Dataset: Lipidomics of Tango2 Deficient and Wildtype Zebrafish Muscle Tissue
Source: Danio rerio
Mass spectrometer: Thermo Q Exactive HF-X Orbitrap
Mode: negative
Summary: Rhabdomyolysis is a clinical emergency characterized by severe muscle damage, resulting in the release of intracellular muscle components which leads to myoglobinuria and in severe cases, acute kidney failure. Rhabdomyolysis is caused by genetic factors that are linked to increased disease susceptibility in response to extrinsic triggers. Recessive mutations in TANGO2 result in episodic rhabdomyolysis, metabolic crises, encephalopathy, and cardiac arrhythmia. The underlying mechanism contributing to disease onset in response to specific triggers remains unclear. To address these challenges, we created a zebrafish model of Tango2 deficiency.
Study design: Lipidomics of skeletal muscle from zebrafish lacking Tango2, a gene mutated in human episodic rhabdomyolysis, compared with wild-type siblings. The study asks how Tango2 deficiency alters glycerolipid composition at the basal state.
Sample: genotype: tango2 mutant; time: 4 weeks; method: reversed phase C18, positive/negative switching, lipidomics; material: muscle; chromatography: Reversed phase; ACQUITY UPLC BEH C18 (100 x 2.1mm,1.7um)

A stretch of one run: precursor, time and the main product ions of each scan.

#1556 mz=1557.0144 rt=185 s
   Product m/z      rel. int.
     1290.4083             12
      771.2266             13
      710.6188             27
      601.4630             12
      595.0494             11
      480.3105             42
      301.6500             23
      281.2484             60
      255.2334            100
      242.0796             12
      143.8075             10
      137.4528              9

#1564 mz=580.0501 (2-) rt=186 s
   Product m/z      rel. int.
      580.0500            100
      560.0394              2
      559.0367              2
      491.0458              1
      367.0359              9
      291.7345              1
      215.5564              8
      215.5305              1
      187.9147              1
      132.0393              1
      123.4621              1
       92.3206              1
       78.9581              2
       60.7979              2
       51.8198              1

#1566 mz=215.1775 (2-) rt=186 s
   Product m/z      rel. int.
      237.2383             11
      219.1211             27
      195.0057             24
      194.9874            100
      182.8590             21
      175.0196             10
      171.1031             25
      167.0069             10
      166.9923             69
      164.9968             14
      159.0417             27
      153.1281             21
      153.0920             11
      128.9948             28
      125.8725             42
      123.5946             11
      117.3481             14
      116.9954             19
      115.8037             10
       96.7265             10
       81.7883             10
       80.8668             10
       78.5915             12
       77.1252             12
       60.5727             13
       60.5694             16

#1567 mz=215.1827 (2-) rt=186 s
   Product m/z      rel. int.
      219.1145             45
      197.1177             14
      195.0062             23
      194.9873            100
      182.8600             20
      171.1014             24
      166.9922             54
      164.7024             11
      160.0776             11
      159.5383             10
      159.0424             21
      153.1277             28
      153.0914             11
      139.6854             10
      137.5966             10
      128.9947             21
      128.0347             12
      125.8726             31
      125.0967             15
      117.5360             11
      116.9952             13
      110.5727             10
      109.2353             10
      103.4875              9
       95.4860             10
       91.5071             11
       61.9599             11
       60.5712             16
       50.9785             11

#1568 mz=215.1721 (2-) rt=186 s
   Product m/z      rel. int.
      219.0888             43
      197.1174             18
      195.0062             24
      194.9874            100
      182.8590             15
      171.1025             21
      169.1593             11
      167.0084             15
      166.9924             77
      159.0423             16
      157.7913             11
      153.1279             35
      128.9954             28
      125.8725             58
      116.9952             14
      106.2607             12
       79.4454             11
       70.8936             10
       68.5253             11
       67.7429             13
       67.1332              9
       60.5708             13
       60.5677              9
       56.4939             10

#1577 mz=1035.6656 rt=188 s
   Product m/z      rel. int.
      870.0373              4
      701.6919              4
      480.3111             21
      255.2333            100
      187.8659              4
      181.2336              4

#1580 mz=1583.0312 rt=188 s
   Product m/z      rel. int.
      972.6128              8
      921.9959              7
      854.5626              7
      711.1284             14
      711.0027              9
      652.5413              7
      628.2051              8
      506.3251             35
      480.3105             22
      287.2621              9
      281.2492            100
      257.2215              8
      255.2334             55
      178.0900              8

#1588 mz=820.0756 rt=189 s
   Product m/z      rel. int.
      820.0765            100
      701.6506              8
      530.6557              7
      422.7312              7
      273.9453              6
      248.0505              6
      201.0390              6
      117.8675              6
      110.8497              7
       60.9242             18

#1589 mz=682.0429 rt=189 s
   Product m/z      rel. int.
      682.0424             49
      653.2998              6
      650.0557              5
      453.0335            100
      296.1769              5
      276.9688              4
      268.2995              5
      239.0112             10
      229.0096              7
      218.7518              5
      213.0143             44
      173.7940              5
      143.0110             22
      112.9444              5
       92.9950              6
       78.9580             47
       60.9245             11

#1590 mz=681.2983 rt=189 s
   Product m/z      rel. int.
      681.2975             41
      653.3023             21
      643.0165              6
      453.0344             62
      452.0353             34
      447.1346             10
      387.0280              8
      325.3496              6
      285.1281             11
      233.1708              7
      213.0131             32
      143.0104             18
       89.0331              6
       78.9580            100
       70.8943              6
       60.9232             17

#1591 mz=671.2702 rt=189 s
   Product m/z      rel. int.
      421.1823             18
      218.2849             19
      216.5481             66
      216.5219            100
      175.7735             17
      166.3986             16
      155.0211             16
      147.4917             16
      125.5955             17
       93.2945             18
       63.3395             17
       60.6913             40
       53.4170             14
       50.3837             16

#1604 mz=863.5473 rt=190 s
   Product m/z      rel. int.
      701.6215             70
      685.5269             38
      435.0252             42
      213.0150             54
      203.8024             38
      167.1968             34
      119.8644             32
      118.8829             30
       60.9207            100
